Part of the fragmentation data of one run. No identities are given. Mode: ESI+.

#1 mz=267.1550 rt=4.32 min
# 质荷比 相对强度
95.069 233
121.105 310
185.083 209
191.108 341
218.065 256
221.081 240
228.115 271
240.120 310
249.153 341
267.157 1000

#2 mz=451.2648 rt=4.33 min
# 质荷比 相对强度
189.111 449
227.130 1000
228.127 263
245.137 572
291.162 267
415.235 835
416.240 326
449.222 275
449.254 987
451.264 962

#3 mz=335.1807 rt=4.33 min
# 质荷比 相对强度
109.068 398
137.095 333
167.069 495
170.107 365
205.083 462
211.136 333
266.130 333
274.340 419
301.090 344
335.182 1000

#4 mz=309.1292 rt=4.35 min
# 质荷比 相对强度
93.074 84
115.074 79
117.091 84
123.116 98
127.110 101
200.871 79
209.110 84
291.191 93
307.140 82
309.130 1000

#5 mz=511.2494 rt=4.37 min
# 质荷比 相对强度
141.125 108
265.106 154
267.152 121
435.272 125
453.271 115
464.271 115
479.286 118
509.284 167
509.294 197
511.250 1000

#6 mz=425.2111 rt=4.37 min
# 质荷比 相对强度
115.078 136
149.060 136
241.164 140
245.142 140
274.143 166
307.157 136
393.194 140
423.232 268
423.274 166
425.215 1000

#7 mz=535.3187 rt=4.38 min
# 质荷比 相对强度
209.148 155
293.174 143
419.243 163
420.280 143
477.216 167
497.251 147
520.320 192
532.727 151
533.312 628
535.323 1000

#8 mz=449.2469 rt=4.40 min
# 质荷比 相对强度
97.025 268
135.080 413
193.121 290
225.112 377
283.137 297
307.153 297
327.665 304
405.248 283
447.199 333
449.244 1000

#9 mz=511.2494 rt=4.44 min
# 质荷比 相对强度
167.072 153
199.093 157
204.123 146
209.116 153
259.133 153
294.177 157
408.198 142
444.700 153
509.238 172
511.253 1000

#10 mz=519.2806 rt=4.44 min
# 质荷比 相对强度
123.041 268
163.110 293
209.153 317
249.143 1000
318.128 301
356.179 277
359.185 277
501.247 277
517.280 374
517.303 594

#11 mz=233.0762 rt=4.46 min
# 质荷比 相对强度
181.036 138
193.048 151
193.076 125
197.112 164
210.096 211
214.982 151
215.131 349
223.046 230
227.037 217
233.078 1000

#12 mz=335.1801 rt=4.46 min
# 质荷比 相对强度
107.083 717
131.083 566
157.161 547
231.069 679
239.177 642
256.071 566
256.113 585
281.108 547
287.089 812
335.181 1000

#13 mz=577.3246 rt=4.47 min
# 质荷比 相对强度
109.070 417
111.118 365
207.085 385
227.135 365
333.189 438
437.269 385
499.670 396
574.317 479
575.323 969
577.333 1000

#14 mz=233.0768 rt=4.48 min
# 质荷比 相对强度
128.983 85
159.115 75
184.082 78
195.126 78
199.074 78
200.076 70
205.055 96
223.114 78
230.078 88
233.077 1000

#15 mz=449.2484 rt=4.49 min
# 质荷比 相对强度
207.136 179
257.204 207
279.159 190
334.110 207
344.162 185
377.236 196
392.958 217
447.236 364
447.280 299
449.252 1000

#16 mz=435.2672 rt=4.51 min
# 质荷比 相对强度
224.118 89
235.095 65
257.121 100
274.123 65
299.170 61
309.171 66
377.163 75
433.234 198
433.246 73
435.272 1000

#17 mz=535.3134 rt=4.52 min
# 质荷比 相对强度
123.119 160
243.157 147
265.104 1000
266.105 219
291.121 206
291.155 323
293.174 323
319.196 198
478.277 177
533.303 525

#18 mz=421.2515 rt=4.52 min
# 质荷比 相对强度
95.086 211
129.069 218
246.185 232
265.147 282
361.238 253
363.186 225
367.212 232
405.219 225
419.241 852
421.257 1000

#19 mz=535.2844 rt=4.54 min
# 质荷比 相对强度
93.070 157
97.066 165
265.105 1000
279.038 186
293.168 260
295.188 174
416.155 169
533.285 198
533.295 306
533.313 322

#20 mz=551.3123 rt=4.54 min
# 质荷比 相对强度
308.149 530
313.102 262
317.096 248
335.185 282
473.261 255
548.279 235
549.248 262
549.303 463
549.381 349
551.314 1000

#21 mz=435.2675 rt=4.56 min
# 质荷比 相对强度
206.097 115
211.110 112
231.096 119
233.111 203
239.059 115
281.167 163
282.116 115
433.215 295
433.255 122
435.268 1000

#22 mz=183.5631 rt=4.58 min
# 质荷比 相对强度
95.088 219
123.076 238
143.001 523
145.020 298
161.011 444
163.029 358
172.055 1000
178.994 271
179.018 417
181.037 318

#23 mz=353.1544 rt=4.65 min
# 质荷比 相对强度
107.080 109
144.005 96
167.106 165
183.140 106
195.046 98
267.142 119
342.192 96
351.176 111
351.215 240
353.157 1000

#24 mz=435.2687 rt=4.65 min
# 质荷比 相对强度
123.043 61
167.108 79
194.182 66
335.181 84
343.125 66
400.243 63
414.698 84
433.221 65
433.263 187
435.271 1000

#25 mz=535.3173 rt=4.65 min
# 质荷比 相对强度
184.075 645
251.124 602
263.127 613
291.149 505
333.203 495
388.230 409
393.222 451
417.222 462
419.244 1000
533.308 516

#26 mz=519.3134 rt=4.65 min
# 质荷比 相对强度
163.030 514
177.052 514
354.288 500
359.204 487
363.216 514
373.228 487
461.276 757
501.312 1000
517.271 608
517.317 554

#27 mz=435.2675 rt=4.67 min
# 质荷比 相对强度
180.998 60
191.105 55
227.097 53
233.123 75
250.115 52
295.093 53
308.166 67
401.269 57
433.256 127
435.272 1000

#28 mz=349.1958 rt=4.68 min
# 质荷比 相对强度
113.059 331
114.070 246
151.082 253
211.128 232
254.122 289
318.171 260
320.663 239
321.066 268
347.185 486
349.199 1000

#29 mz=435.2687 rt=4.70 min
# 质荷比 相对强度
147.118 147
179.960 135
225.110 184
235.098 163
237.148 143
247.192 155
417.276 176
425.177 147
433.257 808
435.270 1000

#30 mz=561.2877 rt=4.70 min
# 质荷比 相对强度
182.085 530
199.095 1000
213.109 566
371.157 663
387.196 892
401.214 530
401.224 603
543.283 807
547.364 783
559.327 554

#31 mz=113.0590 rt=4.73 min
# 质荷比 相对强度
95.085 196
113.059 1000

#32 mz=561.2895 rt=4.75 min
# 质荷比 相对强度
171.107 533
189.114 714
215.146 533
259.175 571
291.189 662
353.201 559
374.193 624
397.225 1000
415.234 935
559.258 571

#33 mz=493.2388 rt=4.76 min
# 质荷比 相对强度
159.112 103
209.152 84
213.107 86
282.107 84
289.154 98
296.172 189
383.216 84
413.170 111
491.276 138
493.240 1000

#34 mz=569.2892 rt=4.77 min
# 质荷比 相对强度
177.055 99
245.142 71
323.180 76
381.192 91
395.204 97
409.226 120
566.306 71
566.366 68
567.310 71
569.290 1000

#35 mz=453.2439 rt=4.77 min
# 质荷比 相对强度
174.144 253
227.130 260
239.127 275
245.086 289
293.178 260
308.051 268
326.153 486
451.231 472
451.270 1000
453.249 739

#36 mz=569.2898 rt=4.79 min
# 质荷比 相对强度
211.131 142
227.064 145
265.102 120
353.153 120
381.182 130
395.171 133
395.203 101
566.370 120
567.319 170
569.295 1000

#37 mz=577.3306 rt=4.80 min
# 质荷比 相对强度
95.091 324
164.125 307
171.125 316
238.303 316
289.215 324
363.216 368
388.176 324
574.356 421
575.319 658
577.335 1000

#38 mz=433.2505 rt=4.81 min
# 质荷比 相对强度
125.099 179
183.075 170
189.111 189
223.146 184
227.122 236
327.787 193
415.227 179
431.203 264
431.239 340
433.253 1000

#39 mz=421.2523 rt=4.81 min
# 质荷比 相对强度
119.084 166
135.110 161
159.077 171
203.129 208
263.164 185
319.227 161
419.194 265
419.241 483
419.278 161
421.257 1000

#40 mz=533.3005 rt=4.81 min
# 质荷比 相对强度
123.118 253
145.101 247
233.077 333
233.190 273
265.143 307
299.151 260
357.223 267
435.268 293
531.281 513
533.308 1000

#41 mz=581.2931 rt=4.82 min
# 质荷比 相对强度
173.131 241
201.127 230
281.134 241
335.174 246
337.104 738
387.179 225
578.340 251
579.265 230
579.332 251
581.290 1000

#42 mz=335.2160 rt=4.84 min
# 质荷比 相对强度
147.118 97
157.103 94
194.114 94
231.114 92
253.182 89
262.216 89
316.666 100
318.171 94
319.187 108
335.221 1000

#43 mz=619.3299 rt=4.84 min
# 质荷比 相对强度
111.080 343
171.099 325
227.126 1000
309.135 290
333.167 308
431.228 284
537.306 438
603.389 314
617.290 314
617.356 355

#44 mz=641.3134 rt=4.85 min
# 质荷比 相对强度
177.049 306
323.099 269
443.218 284
453.219 396
481.706 299
580.323 276
602.225 291
639.274 373
639.335 567
641.313 1000

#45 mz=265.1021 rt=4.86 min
# 质荷比 相对强度
146.094 88
152.041 69
163.070 109
174.083 66
175.052 66
179.080 84
205.192 88
239.041 112
248.942 78
265.105 1000

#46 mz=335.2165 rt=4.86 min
# 质荷比 相对强度
168.077 78
195.034 83
201.099 80
223.090 97
275.202 71
304.114 87
313.154 76
325.186 78
333.197 201
335.217 1000

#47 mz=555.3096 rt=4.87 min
# 质荷比 相对强度
125.095 232
179.069 232
212.133 204
417.508 199
539.332 199
539.350 343
545.739 199
552.290 221
552.353 238
555.310 1000

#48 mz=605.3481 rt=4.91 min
# 质荷比 相对强度
189.110 671
199.137 753
275.147 658
277.141 822
369.231 904
445.249 753
569.292 658
603.304 822
603.380 1000
605.345 794

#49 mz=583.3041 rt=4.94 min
# 质荷比 相对强度
211.092 52
227.131 73
228.130 57
373.225 48
395.205 133
409.220 91
423.200 121
579.927 44
581.307 121
583.310 1000

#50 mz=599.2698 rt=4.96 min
# 质荷比 相对强度
213.113 490
243.129 401
245.075 395
287.085 401
301.098 299
359.200 292
375.216 292
425.186 320
597.352 564
599.277 1000

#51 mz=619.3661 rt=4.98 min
# 质荷比 相对强度
123.083 365
163.078 391
227.131 513
249.152 365
253.140 417
393.245 365
411.225 365
413.256 382
617.326 652
617.362 1000

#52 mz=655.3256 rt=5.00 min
# 质荷比 相对强度
109.066 163
173.097 116
227.130 125
251.102 129
437.218 179
465.267 122
522.316 141
653.317 245
653.358 398
655.327 1000

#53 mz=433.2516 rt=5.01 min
# 质荷比 相对强度
109.104 734
195.121 918
213.077 714
217.144 714
227.130 694
233.084 898
275.153 1000
279.131 796
312.133 714
335.175 816

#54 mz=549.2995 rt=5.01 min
# 质荷比 相对强度
245.136 304
265.099 331
291.152 304
388.245 426
405.198 318
453.979 284
529.335 318
547.292 439
547.361 669
549.300 1000

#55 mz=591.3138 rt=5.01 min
# 质荷比 相对强度
213.108 689
227.128 700
333.208 511
366.167 489
401.218 578
403.226 533
517.308 489
571.309 733
589.319 533
591.317 1000

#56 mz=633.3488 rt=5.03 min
# 质荷比 相对强度
125.095 573
171.097 867
209.121 693
227.127 1000
349.189 720
393.223 653
399.239 653
535.299 800
616.344 653
631.345 813

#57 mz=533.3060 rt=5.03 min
# 质荷比 相对强度
223.099 247
249.110 260
331.182 331
351.262 351
416.232 318
459.282 253
488.264 247
517.329 247
531.295 520
533.308 1000

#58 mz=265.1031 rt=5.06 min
# 质荷比 相对强度
99.044 209
123.083 231
141.985 134
179.104 187
185.131 187
219.172 142
234.094 209
247.138 172
257.108 202
265.104 1000

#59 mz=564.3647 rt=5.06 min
# 质荷比 相对强度
111.082 488
227.126 432
231.136 522
267.161 557
387.187 477
387.239 750
529.345 670
561.330 909
562.270 591
562.347 1000

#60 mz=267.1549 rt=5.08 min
# 质荷比 相对强度
123.116 106
141.125 134
145.089 124
189.163 138
213.100 166
249.152 124
251.162 111
251.202 203
251.279 152
267.155 1000

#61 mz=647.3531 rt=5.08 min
# 质荷比 相对强度
227.058 290
227.127 1000
245.131 302
263.082 349
311.082 266
401.213 325
439.234 473
459.270 320
610.332 278
645.386 296

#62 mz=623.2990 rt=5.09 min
# 质荷比 相对强度
209.078 97
227.130 43
381.180 37
435.198 190
436.201 51
437.213 83
621.323 40
621.342 67
621.391 60
623.307 1000

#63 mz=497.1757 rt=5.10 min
# 质荷比 相对强度
190.066 161
191.144 145
227.130 246
245.157 153
381.089 198
404.192 153
461.302 149
481.331 181
495.291 153
497.178 1000

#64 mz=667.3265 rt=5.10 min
# 质荷比 相对强度
167.067 281
181.124 306
200.151 325
251.123 238
480.209 369
560.252 250
665.346 337
665.366 250
665.443 288
667.331 1000

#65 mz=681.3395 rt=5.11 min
# 质荷比 相对强度
159.125 372
184.070 575
212.098 513
385.203 363
396.197 451
493.245 442
611.952 363
663.340 354
679.368 451
681.349 1000

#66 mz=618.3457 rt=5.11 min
# 质荷比 相对强度
243.126 385
275.162 495
285.159 413
335.068 395
397.222 477
413.224 1000
455.231 404
598.327 413
615.331 395
618.354 385

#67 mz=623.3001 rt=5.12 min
# 质荷比 相对强度
183.104 61
325.180 54
407.242 64
435.200 101
437.218 80
620.386 57
621.300 51
621.369 80
621.398 72
623.307 1000

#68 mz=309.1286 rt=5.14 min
# 质荷比 相对强度
123.112 51
141.092 52
227.057 105
235.077 64
245.069 53
263.079 177
292.203 67
298.142 55
307.145 77
309.132 1000

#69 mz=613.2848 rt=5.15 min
# 质荷比 相对强度
227.060 236
263.074 197
301.092 367
425.183 506
426.193 210
443.192 262
453.178 205
471.196 227
611.316 310
613.290 1000

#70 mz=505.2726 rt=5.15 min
# 质荷比 相对强度
159.120 181
184.076 181
228.070 262
247.142 195
265.105 324
293.171 181
317.172 1000
318.174 181
503.216 262
503.303 410

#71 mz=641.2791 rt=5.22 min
# 质荷比 相对强度
209.049 138
227.058 138
227.127 400
245.068 271
301.093 164
453.179 442
454.183 181
471.189 327
639.328 193
641.282 1000

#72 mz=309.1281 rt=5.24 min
# 质荷比 相对强度
85.070 46
95.082 40
133.104 39
225.129 39
243.026 36
244.099 41
247.095 48
291.198 133
297.153 41
309.131 1000

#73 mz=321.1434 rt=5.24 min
# 质荷比 相对强度
97.100 537
125.098 375
153.021 294
153.096 287
171.096 331
189.105 382
227.051 338
245.069 632
263.081 581
321.140 1000

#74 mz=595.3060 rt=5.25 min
# 质荷比 相对强度
125.097 304
227.061 393
254.122 339
335.186 411
377.283 321
407.309 339
419.209 384
427.235 312
576.317 321
593.328 1000

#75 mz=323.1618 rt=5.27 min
# 质荷比 相对强度
133.065 646
161.059 362
169.101 379
176.084 715
201.089 345
227.169 319
243.107 328
259.168 595
321.206 457
323.165 1000

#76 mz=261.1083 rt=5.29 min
# 质荷比 相对强度
113.062 146
113.081 134
141.123 127
165.124 159
176.081 217
227.160 172
249.080 166
258.739 89
259.169 146
261.110 1000

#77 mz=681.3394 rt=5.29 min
# 质荷比 相对强度
123.042 410
184.074 674
192.111 400
227.123 432
237.145 390
387.169 484
413.215 390
439.124 410
679.379 758
679.457 1000

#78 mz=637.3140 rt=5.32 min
# 质荷比 相对强度
107.099 323
245.066 323
269.082 392
365.188 385
391.195 338
397.220 385
493.254 500
635.370 454
635.427 362
637.316 1000

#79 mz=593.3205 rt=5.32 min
# 质荷比 相对强度
137.062 706
189.116 1000
222.124 618
246.116 618
249.149 735
575.276 603
577.302 573
591.311 912
591.339 823
591.352 588

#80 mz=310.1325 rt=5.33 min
# 质荷比 相对强度
90.065 142
99.080 135
175.115 245
193.123 197
195.098 183
291.200 259
292.203 172
293.290 142
297.160 164
310.134 1000

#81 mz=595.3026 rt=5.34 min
# 质荷比 相对强度
133.058 347
201.057 373
227.125 339
346.149 356
387.211 373
407.201 424
409.217 390
412.725 347
560.719 339
593.337 1000

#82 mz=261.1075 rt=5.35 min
# 质荷比 相对强度
113.057 192
155.111 98
168.088 90
183.089 141
199.096 77
227.166 124
243.144 120
243.194 77
247.092 137
261.105 1000

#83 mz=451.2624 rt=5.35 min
# 质荷比 相对强度
171.080 166
251.105 148
263.164 288
271.104 197
333.284 175
341.776 153
353.198 153
377.236 157
428.193 148
451.264 1000

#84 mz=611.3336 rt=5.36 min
# 质荷比 相对强度
196.824 288
227.132 331
261.099 206
294.690 206
297.232 219
306.142 238
368.186 219
373.236 231
595.312 294
611.340 1000

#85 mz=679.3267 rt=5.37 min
# 质荷比 相对强度
211.098 267
337.104 354
338.111 300
365.136 358
365.224 296
366.133 250
491.231 262
677.344 304
677.383 288
679.331 1000

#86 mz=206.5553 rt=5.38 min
# 质荷比 相对强度
104.846 175
105.032 1000
106.034 428
118.997 175
160.992 494
176.997 157
179.000 416
195.051 169
197.013 590
204.055 169

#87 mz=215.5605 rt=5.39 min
# 质荷比 相对强度
105.001 168
105.034 1000
106.041 280
160.988 184
179.000 224
192.089 192
195.045 240
197.008 344
202.014 152
204.058 200

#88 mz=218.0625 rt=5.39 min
# 质荷比 相对强度
105.034 1000
106.038 164
113.064 237
160.989 454
178.999 285
195.049 488
197.012 536
204.054 213
207.059 135
215.021 319

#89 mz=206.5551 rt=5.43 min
# 质荷比 相对强度
105.035 1000
106.037 134
160.989 190
163.065 95
164.983 103
179.000 119
180.007 111
195.050 119
197.014 269
205.015 126

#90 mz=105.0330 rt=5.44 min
# 质荷比 相对强度
105.034 1000
105.054 189
105.175 53
105.197 62

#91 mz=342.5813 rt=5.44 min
# 质荷比 相对强度
105.033 1000
106.037 151
149.059 919
163.077 156
283.028 730
284.030 164
285.028 512
338.108 310
339.106 296
340.113 189

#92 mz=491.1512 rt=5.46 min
# 质荷比 相对强度
105.034 395
149.061 188
334.098 1000
335.096 188
371.073 341
386.769 179
389.101 242
432.254 211
488.313 188
489.280 341

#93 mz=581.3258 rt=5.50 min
# 质荷比 相对强度
213.077 260
267.163 247
337.104 545
393.228 325
411.238 266
455.214 279
468.262 247
579.344 779
579.378 403
581.330 1000

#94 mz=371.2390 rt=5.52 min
# 质荷比 相对强度
97.064 126
151.114 119
171.101 156
189.090 123
189.110 409
211.131 130
223.052 119
291.195 115
353.225 149
371.244 1000

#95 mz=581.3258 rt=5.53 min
# 质荷比 相对强度
149.099 479
151.077 507
153.062 548
337.104 630
409.189 507
421.221 452
421.250 575
579.280 452
579.350 1000
579.799 548

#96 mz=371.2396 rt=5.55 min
# 质荷比 相对强度
125.096 133
175.110 133
189.115 171
223.206 118
227.124 145
232.106 141
251.133 114
342.203 110
360.651 114
371.242 1000

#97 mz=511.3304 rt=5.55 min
# 质荷比 相对强度
123.085 631
182.125 614
205.098 614
275.076 667
275.132 631
321.244 649
388.198 631
467.261 667
509.265 1000
509.312 789

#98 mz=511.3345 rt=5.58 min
# 质荷比 相对强度
97.068 215
159.116 209
223.129 209
251.102 203
407.221 215
467.263 1000
509.262 203
509.315 260
509.731 232
511.333 266

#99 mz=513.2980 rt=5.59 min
# 质荷比 相对强度
143.108 205
151.119 195
183.103 200
189.112 300
227.129 250
314.213 185
467.264 850
469.260 265
511.329 325
513.300 1000

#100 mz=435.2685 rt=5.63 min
# 质荷比 相对强度
167.067 216
205.198 196
242.847 196
317.249 216
385.008 196
415.733 203
426.218 196
427.736 294
433.262 320
435.272 1000

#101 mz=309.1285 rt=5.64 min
# 质荷比 相对强度
109.085 48
119.088 47
139.037 48
149.133 46
254.112 48
275.200 68
283.068 52
293.211 330
294.207 50
309.131 1000

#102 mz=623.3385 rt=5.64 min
# 质荷比 相对强度
151.075 162
185.134 203
211.099 180
283.198 153
305.220 149
337.112 149
477.989 225
605.381 275
621.358 216
623.344 1000

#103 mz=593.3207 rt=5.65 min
# 质荷比 相对强度
181.119 623
227.126 1000
232.130 590
239.050 574
256.084 639
265.147 606
275.126 787
337.109 574
505.438 639
591.323 672

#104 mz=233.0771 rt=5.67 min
# 质荷比 相对强度
149.018 277
179.101 84
202.097 311
212.070 227
217.199 151
233.078 1000

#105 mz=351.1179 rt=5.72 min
# 质荷比 相对强度
157.002 107
193.159 94
207.068 101
218.062 91
246.747 130
255.189 111
264.130 101
328.188 117
343.217 137
351.121 1000

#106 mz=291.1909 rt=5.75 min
# 质荷比 相对强度
109.008 182
111.045 252
135.090 182
193.120 196
229.109 217
240.031 189
258.150 252
275.126 189
275.196 224
291.193 1000

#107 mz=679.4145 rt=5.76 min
# 质荷比 相对强度
90.067 82
95.046 84
161.098 112
177.126 137
473.312 90
489.299 82
491.309 100
677.348 196
677.390 157
679.419 1000

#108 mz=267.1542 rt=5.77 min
# 质荷比 相对强度
99.080 177
139.072 153
155.086 159
161.087 153
186.930 229
208.100 135
235.101 165
249.143 135
263.069 171
267.155 1000

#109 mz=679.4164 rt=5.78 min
# 质荷比 相对强度
205.119 287
220.211 234
239.121 281
338.109 240
471.307 322
537.167 234
641.428 246
676.365 292
677.369 631
679.417 1000

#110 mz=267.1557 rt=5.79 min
# 质荷比 相对强度
128.068 186
205.198 221
223.182 327
240.111 230
243.132 230
244.077 212
245.042 195
249.144 230
251.200 230
267.156 1000

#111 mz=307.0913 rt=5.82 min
# 质荷比 相对强度
105.034 310
109.085 207
117.085 218
163.077 368
172.048 190
251.140 184
263.205 190
291.145 184
291.196 471
307.095 1000

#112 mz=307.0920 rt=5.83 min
# 质荷比 相对强度
113.066 355
158.106 290
165.083 280
167.108 312
204.127 312
213.080 323
225.082 290
284.161 323
290.123 344
307.093 1000

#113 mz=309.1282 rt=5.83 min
# 质荷比 相对强度
173.157 47
191.130 48
263.163 51
267.138 57
291.142 59
291.188 84
292.200 67
298.872 51
301.169 57
309.131 1000

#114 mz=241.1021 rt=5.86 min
# 质荷比 相对强度
95.073 829
109.099 600
139.074 628
153.128 857
166.092 600
167.108 1000
179.167 657
218.032 743
223.203 457
235.094 657

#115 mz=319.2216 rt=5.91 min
# 质荷比 相对强度
199.152 123
219.140 83
249.187 83
254.185 83
254.261 77
263.082 91
272.125 71
300.027 74
301.214 91
319.223 1000

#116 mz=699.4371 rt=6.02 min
# 质荷比 相对强度
157.087 124
283.165 124
401.231 187
419.269 117
511.340 171
543.314 137
695.390 130
697.354 191
697.430 381
699.446 1000

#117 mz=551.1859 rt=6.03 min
# 质荷比 相对强度
123.035 339
149.060 1000
189.109 322
193.083 384
339.253 393
365.139 562
431.173 420
504.284 366
548.374 375
549.345 447

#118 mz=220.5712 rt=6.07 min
# 质荷比 相对强度
105.034 1000
106.042 169
113.070 115
160.992 115
163.073 179
179.003 121
197.012 243
209.064 307
211.024 112
215.025 418

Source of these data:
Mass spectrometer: maXis
Sample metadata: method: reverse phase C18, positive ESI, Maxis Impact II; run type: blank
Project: Lululemon clothes study
Keywords: clothes, beauty
